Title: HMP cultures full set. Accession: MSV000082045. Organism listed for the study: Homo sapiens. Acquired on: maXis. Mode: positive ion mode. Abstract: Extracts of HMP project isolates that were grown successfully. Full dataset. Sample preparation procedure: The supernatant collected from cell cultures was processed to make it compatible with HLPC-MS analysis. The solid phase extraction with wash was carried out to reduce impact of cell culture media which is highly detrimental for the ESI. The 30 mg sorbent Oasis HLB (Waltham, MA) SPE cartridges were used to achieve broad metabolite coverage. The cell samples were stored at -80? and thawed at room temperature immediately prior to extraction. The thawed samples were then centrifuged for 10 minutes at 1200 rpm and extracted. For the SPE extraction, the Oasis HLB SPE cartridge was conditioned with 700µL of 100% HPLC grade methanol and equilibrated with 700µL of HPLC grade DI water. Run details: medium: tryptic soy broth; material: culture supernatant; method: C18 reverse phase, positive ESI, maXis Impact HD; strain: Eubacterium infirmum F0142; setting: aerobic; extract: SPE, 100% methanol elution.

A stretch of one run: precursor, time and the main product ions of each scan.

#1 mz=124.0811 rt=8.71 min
84.0376: 5
106.0626: 11
124.0806: 100

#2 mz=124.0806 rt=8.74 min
84.0561: 6
106.0676: 12
107.0536: 4
124.0808: 100

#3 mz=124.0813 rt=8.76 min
83.0529: 3
106.0664: 11
119.9530: 4
124.0817: 100

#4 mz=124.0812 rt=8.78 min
77.0286: 3
106.0678: 23
107.0555: 4
124.0792: 100

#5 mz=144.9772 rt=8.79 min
82.9285: 4
84.0730: 3
89.0670: 4
97.0950: 4
98.0488: 5
103.9497: 5
121.9610: 100
123.9582: 28
131.9496: 5
132.9552: 5
144.9752: 20

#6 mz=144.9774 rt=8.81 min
99.0564: 3
103.0478: 3
118.0588: 3
121.9600: 100
123.9545: 12
129.0637: 4
131.9560: 11
133.9552: 3
144.9769: 25

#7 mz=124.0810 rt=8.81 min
83.0518: 9
105.9497: 5
106.0673: 9
124.0812: 100

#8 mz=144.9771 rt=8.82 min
85.0315: 4
98.0521: 4
121.9598: 100
122.9609: 4
123.9605: 24
131.9553: 20
133.9540: 8
134.0562: 4
135.9649: 4
144.9755: 25

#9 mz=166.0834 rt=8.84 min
107.0408: 7
120.0745: 100
121.0800: 16
124.0813: 30
137.1039: 14
139.1176: 11
148.0804: 5
149.0583: 18

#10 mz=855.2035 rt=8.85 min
149.0401: 7
190.8995: 7
191.9984: 3
207.0311: 3
223.0618: 7
224.0614: 8
225.0394: 19
226.0410: 4
227.0344: 3
240.0977: 4
266.9968: 3
285.0066: 9
286.0181: 3
287.0091: 4
297.0801: 8
299.0212: 3
299.0628: 11
300.0566: 4
301.0557: 4
302.0561: 5
344.9692: 3
355.0699: 15
356.0724: 24
357.0605: 6
359.0219: 5
371.1015: 26
372.0988: 29
373.0981: 15
374.0959: 11
429.0912: 7
430.0894: 5
431.0951: 4
445.1205: 11
446.1213: 5
447.1229: 4
855.2051: 100

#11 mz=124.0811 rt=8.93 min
83.0505: 3
106.0514: 5
106.0698: 13
124.0820: 100

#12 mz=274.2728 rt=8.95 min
88.0662: 17
102.0865: 8
161.0424: 10
178.1262: 8
181.9672: 5
274.2704: 100

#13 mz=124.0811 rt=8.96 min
83.0499: 8
84.0392: 6
106.0667: 15
107.0689: 6
108.0533: 7
124.0823: 100

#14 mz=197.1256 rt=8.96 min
120.0721: 30
121.0952: 8
129.0928: 12
154.0688: 8
154.1162: 8
169.1288: 15
170.0374: 9
181.1015: 14
197.1239: 100

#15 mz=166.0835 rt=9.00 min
83.0521: 7
111.0565: 5
120.0742: 100
121.0760: 21
122.0531: 8
124.0798: 16
131.0444: 6

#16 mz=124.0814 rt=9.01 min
83.0555: 5
106.0702: 4
124.0815: 100

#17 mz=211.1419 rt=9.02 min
86.0913: 9
98.0520: 10
114.0879: 6
135.1096: 4
136.1167: 4
155.1490: 3
156.1384: 3
166.1127: 3
183.1407: 5
194.1090: 4
211.1396: 100

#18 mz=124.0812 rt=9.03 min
106.0645: 15
124.0812: 100

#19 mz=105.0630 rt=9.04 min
103.0444: 9
105.0640: 100

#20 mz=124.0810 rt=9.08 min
83.0522: 3
106.0696: 6
121.9597: 3
124.0824: 100

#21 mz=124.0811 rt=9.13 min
84.0386: 2
105.0618: 3
106.0649: 15
116.9666: 2
124.0815: 100

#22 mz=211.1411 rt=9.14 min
86.0888: 12
86.1156: 4
98.0573: 10
134.1016: 2
138.1234: 8
153.1593: 7
168.1284: 4
184.1225: 4
184.1425: 4
193.0413: 4
193.0963: 5
211.1447: 100

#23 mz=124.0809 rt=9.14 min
123.0856: 23
123.9592: 13
124.0395: 12
124.0808: 100
124.1428: 7

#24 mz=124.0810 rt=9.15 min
83.0499: 4
104.0555: 5
106.0639: 10
124.0819: 100

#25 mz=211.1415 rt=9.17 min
86.0883: 30
95.0794: 5
98.0550: 5
110.0985: 4
114.0849: 4
122.0983: 7
123.0777: 4
125.0969: 4
127.0660: 4
128.0431: 5
137.0949: 6
138.1267: 4
154.0696: 6
167.9884: 6
183.1132: 3
183.1443: 4
211.1409: 100

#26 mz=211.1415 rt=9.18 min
98.0568: 8
114.9447: 7
121.0909: 6
137.0905: 9
141.1070: 5
154.0692: 7
167.1195: 11
168.0732: 8
182.0740: 10
183.1503: 13
191.8944: 8
211.1393: 100

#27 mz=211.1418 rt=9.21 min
83.0751: 8
86.0886: 20
97.0944: 4
98.0501: 10
121.0952: 4
135.0743: 5
135.1127: 6
145.0707: 6
154.1343: 5
155.1464: 3
164.0644: 4
170.1359: 5
170.1863: 4
182.1353: 3
183.1467: 8
193.1197: 3
211.1423: 100

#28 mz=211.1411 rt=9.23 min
84.0331: 14
86.0902: 21
107.0655: 13
128.0242: 9
132.0656: 13
135.1043: 10
140.0629: 10
151.0879: 5
153.0611: 11
154.0726: 9
168.0799: 9
183.1402: 8
195.0948: 11
211.1410: 100

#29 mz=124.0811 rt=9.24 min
106.0668: 10
124.0814: 100

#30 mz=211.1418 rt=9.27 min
86.0908: 14
87.0926: 7
98.0535: 3
114.0851: 7
121.0593: 8
137.1253: 5
155.1472: 10
168.1089: 7
171.0772: 6
183.1418: 5
185.1611: 7
211.1412: 100

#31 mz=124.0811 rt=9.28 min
84.0397: 3
106.0653: 11
124.0807: 100

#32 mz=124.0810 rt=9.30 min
82.9260: 4
83.0513: 5
106.0668: 18
107.0581: 4
108.0754: 5
124.0816: 100

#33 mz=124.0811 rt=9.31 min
106.0674: 6
107.0734: 7
112.0335: 4
124.0804: 100

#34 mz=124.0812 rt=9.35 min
83.0524: 3
84.0576: 4
106.0645: 11
124.0804: 100

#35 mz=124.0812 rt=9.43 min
82.0587: 2
105.0638: 2
106.0700: 10
124.0807: 100

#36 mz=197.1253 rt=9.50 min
121.0896: 11
123.0870: 8
169.1274: 11
171.0861: 7
179.1177: 8
197.1252: 100

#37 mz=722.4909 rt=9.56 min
109.0938: 3
147.1119: 3
228.1711: 4
251.0452: 17
282.2782: 4
307.1175: 6
327.0801: 24
328.0730: 4
345.0886: 3
383.1454: 18
384.1468: 5
413.9904: 3
437.2654: 3
439.2027: 44
440.2058: 13
441.2099: 4
480.5486: 5
495.2643: 75
496.2673: 19
497.2801: 5
551.3221: 12
552.3450: 6
554.3294: 3
587.5572: 3
593.5393: 7
607.4011: 15
663.2966: 6
663.4516: 64
664.4159: 8
664.4601: 24
684.4281: 3
685.4367: 100
685.5199: 6
685.5872: 3
686.4358: 41
687.4944: 6

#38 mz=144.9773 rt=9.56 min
121.9607: 100
122.9589: 2
123.9568: 17
125.9650: 2
131.9567: 4
133.9677: 2
144.9779: 24

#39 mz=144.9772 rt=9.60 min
80.9313: 3
86.0535: 3
100.1045: 3
103.0474: 3
103.9430: 2
118.0582: 4
121.8966: 4
121.9599: 100
123.9629: 16
131.9564: 17
133.9548: 5
144.9780: 27

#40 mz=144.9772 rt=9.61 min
121.9597: 100
122.9640: 4
123.9579: 17
131.9551: 9
144.9769: 12
